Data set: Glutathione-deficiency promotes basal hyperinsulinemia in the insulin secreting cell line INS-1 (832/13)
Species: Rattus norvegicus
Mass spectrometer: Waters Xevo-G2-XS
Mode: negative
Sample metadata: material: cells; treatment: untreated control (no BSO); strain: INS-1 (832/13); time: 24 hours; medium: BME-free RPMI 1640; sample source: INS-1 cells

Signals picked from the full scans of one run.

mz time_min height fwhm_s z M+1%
248.973 0.35 9.6e4 2 1 1
239.068 0.36 1.4e5 1 - -
346.974 0.38 1.9e6 2 1 5
368.976 0.38 1.2e6 1 1 4
280.983 0.38 4.1e5 1 1 4
187.006 0.39 1.8e6 2 1 6
421.226 0.39 6.1e5 2 1 15
307.195 0.39 1.1e5 2 1 10
321.210 0.39 7.4e4 2 1 14
293.180 0.40 5.4e5 2 1 11
279.163 0.40 2.2e5 2 1 11
337.204 0.40 1.4e5 2 1 14
465.308 0.41 3.8e6 1 1 49
465.521 0.41 3.7e5 1 1 22
309.172 0.41 3.6e5 2 1 11
463.288 0.41 2.4e5 2 1 22
266.151 0.41 2.4e5 2 - -
381.234 0.41 2.2e5 1 1 15
265.313 0.41 9.8e4 1 1 13
465.799 0.41 8.3e4 2 - -
466.706 0.41 8.2e4 1 - -
474.287 0.41 2.1e6 2 1 11
473.500 0.41 4.1e5 2 1 23
474.688 0.41 8.5e4 2 - -
474.791 0.41 7.7e4 2 - -
473.284 0.42 3.6e6 2 - -
353.200 0.42 3.3e5 2 1 13
239.068 0.42 3.3e5 2 1 9
473.783 0.42 9.9e4 2 - -
425.258 0.42 1.5e5 1 1 15
397.226 0.43 3.1e5 1 1 14
250.144 0.43 5.7e5 2 1 12
469.284 0.44 7.3e4 2 1 18
339.203 0.44 3.3e6 2 1 30
441.252 0.44 1.4e5 1 1 17
226.018 0.44 1.1e5 2 - -
325.189 0.45 4.8e6 2 - -
326.188 0.45 2.3e6 2 - -
325.364 0.45 7.5e5 2 1 31
327.184 0.45 7.0e5 2 1 7
326.517 0.45 1.0e5 2 - -
311.173 0.45 4.9e6 2 - -
312.172 0.45 2.0e6 2 - -
313.167 0.45 5.3e5 2 1 7
311.575 0.45 1.6e5 1 - -
183.010 0.46 3.0e5 2 1 9
297.155 0.46 3.1e6 2 1 24
1175.783 0.47 4.5e5 1 1 75
1173.766 0.47 7.6e4 2 1 75
969.613 0.47 7.2e4 2 1 58
915.601 0.48 5.7e5 2 1 52
913.586 0.48 1.1e5 1 1 52
217.016 0.48 7.9e4 2 1 9
251.094 0.48 5.1e5 2 1 9
203.001 0.48 3.5e5 2 1 6
273.124 0.48 1.9e5 3 2 24
485.067 0.49 2.6e5 2 1 20
273.127 0.49 2.0e5 2 2 23
403.062 0.49 1.1e5 2 - -
321.174 0.49 8.5e4 2 1 15
333.228 0.50 2.0e5 1 1 21
655.423 0.50 1.0e6 2 1 33
329.049 0.51 3.1e6 2 1 21
388.153 0.51 1.3e6 3 1 20
343.171 0.51 5.8e5 1 1 19
309.040 0.51 1.7e5 1 - -
653.406 0.51 1.6e5 1 1 34
390.240 0.52 2.3e5 2 1 17
82.953 0.52 1.8e5 2 - -
221.153 0.52 1.1e5 2 - -
375.248 0.52 1.5e6 2 1 8
247.042 0.52 3.9e5 2 - -
374.440 0.52 3.7e5 2 - -
158.060 0.52 1.6e5 2 1 8
420.248 0.52 1.6e5 2 1 20
374.246 0.54 2.9e6 2 - -
284.267 0.54 2.3e6 2 - -
281.247 0.54 3.1e5 2 1 15
301.217 0.54 2.1e5 1 1 15
341.179 0.54 1.5e5 2 1 15
351.252 0.54 8.0e4 2 - -
365.265 0.54 7.2e4 2 - -
283.266 0.55 6.8e6 3 - -
255.235 0.55 6.3e6 2 1 28
297.243 0.55 6.8e5 1 1 14
195.137 0.55 6.6e5 2 1 10
227.201 0.55 2.0e5 2 1 13
389.235 0.55 1.8e5 2 - -
417.268 0.55 1.3e5 2 1 26
132.995 0.55 1.2e5 2 - -
239.128 0.56 4.8e5 2 1 11
327.163 0.56 1.3e5 2 1 14
199.006 0.56 2.1e5 2 1 7
659.539 0.57 1.1e5 2 1 40
207.011 0.57 2.0e5 1 1 10
472.345 0.57 1.2e5 2 - -
474.359 0.57 8.0e4 2 1 25
299.259 0.58 6.8e5 1 1 15
444.315 0.58 3.3e5 1 1 22
446.329 0.58 3.1e5 1 1 20
185.026 0.58 1.4e5 1 1 8
390.266 0.58 8.5e5 2 1 16
388.252 0.58 5.8e5 2 - -
418.298 0.58 1.9e5 1 1 30
121.029 0.58 1.8e5 1 1 6
416.282 0.58 1.3e5 1 - -
188.038 0.58 9.8e4 1 1 7
362.234 0.59 4.1e5 1 1 16
263.046 0.59 2.1e5 1 1 11
171.137 0.59 2.1e5 1 1 8
137.023 0.59 1.7e5 1 - -
365.342 0.59 1.4e5 1 1 23
228.069 0.59 9.0e4 1 1 11
360.220 0.59 8.4e4 2 1 19
249.032 0.60 3.3e5 1 - -
865.803 0.60 2.0e5 1 - -
841.800 0.60 1.2e5 1 - -
355.265 0.60 1.1e5 1 1 23
857.538 0.60 8.1e4 2 1 40
817.505 0.60 5.2e6 2 1 50
865.506 0.60 5.1e6 2 1 54
841.506 0.60 3.9e6 2 1 47
843.518 0.60 3.6e6 2 1 44
845.535 0.60 1.9e6 1 1 28
819.805 0.60 1.1e6 2 1 14
815.489 0.60 5.4e5 2 1 37
805.504 0.60 5.0e5 2 1 34
795.805 0.60 3.9e5 2 1 12
789.471 0.60 2.9e5 2 1 37
807.515 0.60 2.1e5 2 1 27
817.792 0.60 1.9e5 1 - -
820.180 0.60 1.9e5 1 1 82
793.788 0.60 1.8e5 2 - -
791.773 0.60 1.5e5 2 - -
839.490 0.60 1.0e5 2 1 39
309.280 0.60 9.7e4 2 1 18
833.533 0.60 9.4e4 2 1 28
811.548 0.60 9.3e4 2 1 36
331.263 0.60 8.1e4 2 1 18
819.523 0.61 1.2e7 2 1 66
795.520 0.61 7.4e6 2 1 53
771.520 0.61 6.6e6 1 1 42
773.535 0.61 6.5e6 1 1 40
745.503 0.61 6.5e6 2 1 39
793.504 0.61 5.5e6 2 1 39
791.491 0.61 4.3e6 2 1 43
797.533 0.61 4.2e6 2 1 34
769.502 0.61 3.8e6 1 1 37
743.490 0.61 2.7e6 1 1 33
767.487 0.61 2.0e6 1 1 32
303.232 0.61 1.1e6 2 1 15
741.471 0.61 6.2e5 1 1 32
717.471 0.61 5.1e5 2 1 33
765.469 0.61 3.2e5 2 1 37
745.778 0.61 2.8e5 1 1 17
771.799 0.61 2.8e5 1 1 13
783.518 0.61 2.6e5 2 1 33
719.485 0.61 2.5e5 2 1 29
773.816 0.61 2.4e5 1 1 12
781.505 0.61 2.3e5 2 1 35
757.503 0.61 2.2e5 1 1 36
305.246 0.61 1.6e5 2 1 17
731.486 0.61 1.4e5 2 1 37
329.247 0.61 1.4e5 2 1 19
769.783 0.61 1.3e5 1 - -
785.534 0.61 1.2e5 2 1 34
715.454 0.61 1.0e5 2 1 35
743.764 0.61 1.0e5 1 - -
821.051 0.61 1.0e5 2 - -
281.553 0.61 9.6e4 1 - -
746.003 0.61 9.2e4 1 - -
809.530 0.61 9.1e4 2 1 39
772.028 0.61 7.9e4 1 - -
255.235 0.61 9.1e6 2 1 22
283.263 0.61 6.2e6 2 1 17
281.247 0.61 4.5e6 2 1 14
279.231 0.61 2.5e6 2 1 15
253.217 0.61 7.3e5 2 1 14
327.232 0.61 5.2e5 2 1 17
759.515 0.61 4.8e5 2 1 36
277.216 0.61 2.5e5 2 - -
255.526 0.61 2.1e5 2 - -
256.394 0.61 1.5e5 2 - -
283.570 0.61 1.4e5 2 1 11
269.246 0.61 1.2e5 2 1 18
137.023 0.64 8.1e4 2 1 7
533.456 0.66 1.9e5 2 1 28
256.391 0.66 1.1e5 1 - -
323.218 0.67 8.5e4 2 1 15
241.216 0.67 1.0e5 3 1 14
227.201 0.68 1.2e6 2 1 11
776.500 0.69 7.5e5 2 1 37
199.171 0.69 7.1e5 3 1 9
185.154 0.70 1.5e5 2 1 9
277.179 0.70 7.7e4 2 - -
250.112 0.71 9.9e5 1 1 9
171.137 0.71 5.7e5 1 1 8
297.243 0.71 2.9e5 5 1 17
571.279 0.71 1.9e5 2 1 22
269.212 0.71 1.5e5 2 1 15
798.537 0.71 1.0e5 3 - -
747.516 0.72 3.7e6 2 - -
557.301 0.72 2.0e6 1 1 20
157.122 0.72 8.8e5 1 1 7
769.503 0.72 8.0e5 2 1 38
719.486 0.72 4.7e5 2 - -
299.259 0.72 4.3e5 2 1 15
583.313 0.72 1.8e5 2 1 25
747.796 0.72 1.6e5 1 - -
555.281 0.72 1.5e5 1 1 27
295.227 0.72 8.6e4 2 1 16
547.322 0.72 8.5e4 2 1 31
143.382 0.72 7.1e4 2 - -
143.107 0.72 6.0e6 2 1 7
293.176 0.72 1.4e6 1 1 14
475.319 0.72 9.4e5 1 1 22
353.049 0.72 7.5e5 1 1 15
236.104 0.72 7.3e5 1 1 13
221.153 0.72 5.3e5 1 - -
501.337 0.72 4.7e5 1 1 23
248.079 0.72 3.8e5 2 2 22
503.349 0.72 3.4e5 1 1 22
529.269 0.72 3.2e5 2 1 21
523.318 0.72 2.3e5 2 1 26
271.225 0.72 2.0e5 2 - -
473.302 0.72 1.5e5 1 1 24
309.204 0.72 1.4e5 2 1 22
222.079 0.72 1.4e5 1 - -
220.146 0.72 1.3e5 1 - -
515.251 0.72 8.8e4 1 - -
950.688 0.73 4.8e5 1 1 48
952.703 0.73 2.7e5 1 1 41
948.669 0.73 1.7e5 1 1 54
976.705 0.73 1.2e5 1 1 52
974.684 0.73 1.0e5 1 - -
924.670 0.73 4.6e5 1 1 47
900.672 0.73 2.4e5 1 1 43
874.652 0.73 1.7e5 1 1 46
928.700 0.73 1.6e5 1 - -
902.684 0.73 1.5e5 2 - -
878.592 0.73 1.4e5 3 1 45
876.578 0.73 1.2e5 3 1 51
315.254 0.73 7.7e4 2 1 17
764.523 0.74 4.4e6 2 1 38
748.524 0.74 4.3e6 2 1 35
788.527 0.74 3.6e6 2 1 41
766.537 0.74 3.2e6 2 1 33
762.510 0.74 3.0e6 2 1 39
746.513 0.74 2.1e6 2 - -
772.528 0.74 1.6e6 2 - -
774.537 0.74 1.2e6 2 1 34
826.560 0.74 7.7e5 5 1 36
852.576 0.74 6.7e5 4 1 39
760.494 0.74 6.7e5 2 1 39
794.567 0.74 4.2e5 3 1 35
786.510 0.74 3.7e5 2 1 42
854.591 0.74 3.7e5 4 1 36
828.574 0.74 2.8e5 5 1 32
868.606 0.74 2.7e5 4 1 39
720.493 0.74 2.6e5 3 1 70
850.562 0.74 2.5e5 5 1 42
800.552 0.74 2.3e5 2 1 41
864.577 0.74 1.9e5 4 1 45
814.553 0.74 1.3e5 3 1 44
748.804 0.74 1.3e5 2 1 5
764.801 0.74 1.3e5 1 - -
752.531 0.74 1.1e5 2 1 33
838.560 0.74 1.0e5 4 1 49
892.606 0.74 1.0e5 3 1 48
824.549 0.74 9.9e4 5 1 50
890.592 0.74 8.4e4 3 1 55
734.493 0.74 8.2e4 2 - -
880.605 0.74 7.5e4 4 1 44
812.538 0.74 7.2e4 3 1 44
790.545 0.74 3.2e6 2 1 35
722.509 0.74 1.6e6 3 1 44
738.507 0.74 1.2e6 2 1 32
742.539 0.74 8.2e5 3 1 36
816.570 0.74 7.9e5 3 1 39
716.522 0.74 7.7e5 3 1 33
802.560 0.74 7.3e5 4 1 35
736.495 0.74 6.6e5 2 1 39
840.577 0.74 6.6e5 4 1 42
818.581 0.74 5.7e5 3 1 35
804.573 0.74 4.9e5 4 1 33
714.506 0.74 4.0e5 2 1 34
744.553 0.74 3.9e5 5 - -
830.592 0.74 3.7e5 5 1 40
844.603 0.74 3.2e5 4 1 41
770.570 0.74 3.0e5 7 - -
712.494 0.74 9.8e4 2 1 45
780.553 0.74 8.9e4 4 1 39
730.538 0.74 8.0e4 3 1 41
697.481 0.74 7.6e4 4 1 68
866.592 0.75 5.1e5 4 1 41
842.589 0.75 2.4e5 4 - -
688.492 0.75 1.5e5 3 1 32
671.460 0.75 8.2e4 3 1 61
671.466 0.75 9.2e4 3 1 54
325.183 0.82 1.1e5 57 - -
157.122 0.89 2.0e5 3 1 8
255.232 0.92 2.8e5 57 1 13
283.263 0.92 2.1e5 36 1 17
924.670 0.95 9.9e4 3 1 46
143.107 0.95 2.1e6 4 1 7
309.204 0.95 1.4e5 3 1 15
900.669 0.95 1.2e5 3 1 44
874.653 0.95 1.0e5 3 1 45
902.686 0.95 8.0e4 3 1 41
80.916 1.13 1.5e5 12 - -
78.917 1.13 1.1e5 12 - -
342.087 1.17 1.1e5 13 1 12
134.046 1.17 8.3e5 14 1 4
296.082 1.17 1.7e5 13 - -
122.974 1.37 1.6e5 52 - -
166.049 1.43 4.1e5 8 1 7
138.054 1.43 7.9e4 8 1 8
134.046 1.61 5.7e5 5 - -
296.081 1.61 9.6e4 5 - -
242.174 1.65 2.0e5 6 1 10
232.925 1.65 7.3e4 4 - -
235.121 1.73 7.6e4 17 - -
121.029 1.80 7.6e4 15 - -
212.074 2.00 7.6e5 110 - -
509.286 2.03 1.7e5 13 1 20
772.527 2.21 1.1e5 3 1 54
792.553 2.22 3.1e5 6 1 39
866.592 2.22 3.0e5 3 1 44
794.570 2.22 2.2e5 3 1 34
852.576 2.22 2.1e5 3 1 38
774.538 2.22 9.0e4 3 1 44
748.524 2.22 3.3e5 3 1 43
868.606 2.22 2.2e5 3 1 37
854.591 2.22 1.6e5 3 1 36
864.576 2.22 1.2e5 3 1 45
746.513 2.23 1.6e5 3 1 58
850.562 2.23 8.3e4 3 1 43
840.576 2.24 5.3e5 2 1 39
826.560 2.24 3.1e5 3 1 41
722.509 2.24 2.5e5 3 1 43
770.570 2.26 3.3e5 3 1 35
788.529 2.26 2.7e5 3 1 40
842.588 2.26 1.4e5 4 1 36
844.606 2.26 3.1e5 3 1 40
830.592 2.26 2.4e5 3 1 40
766.540 2.27 5.6e5 5 1 36
764.523 2.27 4.0e5 3 1 35
816.576 2.28 3.9e5 3 1 37
742.541 2.28 3.4e5 3 1 36
762.510 2.29 2.7e5 3 1 38
802.560 2.29 2.4e5 3 1 38
818.591 2.29 4.5e5 3 1 37
744.553 2.29 4.0e5 3 1 33
804.574 2.29 3.4e5 3 1 34
738.507 2.30 1.7e5 3 1 32
790.558 2.31 6.4e5 3 1 35
716.522 2.31 4.1e5 3 1 36
776.544 2.31 3.2e5 3 1 37
118.040 2.40 1.7e5 14 - -
94.979 2.41 7.6e4 86 - -
134.046 2.51 1.7e6 7 - -
135.048 2.52 7.8e4 7 - -
312.099 2.66 3.3e5 6 - -
311.097 2.66 1.6e5 6 - -
314.095 2.66 8.2e4 6 1 3
509.286 2.72 8.4e4 2 1 23
528.308 2.75 2.4e5 6 1 21
578.300 2.76 2.1e5 5 1 24
508.339 2.77 2.8e5 5 1 20
558.328 2.78 3.7e5 6 1 20
436.281 2.78 8.6e4 5 1 18
506.324 2.79 4.1e5 5 1 20
556.316 2.80 4.2e5 5 1 20
554.303 2.82 9.8e4 5 1 24
504.308 2.83 1.0e5 5 1 22
883.537 2.84 9.2e5 8 1 43
885.549 2.84 7.1e5 8 1 35
530.300 2.85 6.2e5 5 1 18
881.520 2.85 1.0e5 8 1 43
480.308 2.85 6.0e5 6 1 20
162.042 2.87 1.3e6 8 1 5
528.288 2.87 1.9e5 3 1 19
524.278 2.87 1.4e5 4 1 21
119.035 2.87 8.9e4 9 1 5
857.521 2.87 4.1e5 8 1 38
500.279 2.89 2.2e5 4 1 21
478.292 2.91 1.9e5 7 1 20
859.531 2.92 7.9e4 9 1 32
198.954 2.93 1.2e5 42 - -
558.328 2.97 7.6e4 2 1 25
556.315 2.99 8.4e4 2 1 24
506.324 2.99 8.0e4 2 1 22
480.308 3.02 1.6e5 2 1 19
530.301 3.02 1.5e5 2 1 18
834.527 3.07 8.9e4 5 1 46
139.985 3.09 9.5e5 7 - -
885.549 3.13 6.1e5 2 1 38
883.534 3.13 4.8e5 2 1 43
857.521 3.15 3.0e5 2 1 38
298.070 3.22 1.2e5 6 1 9
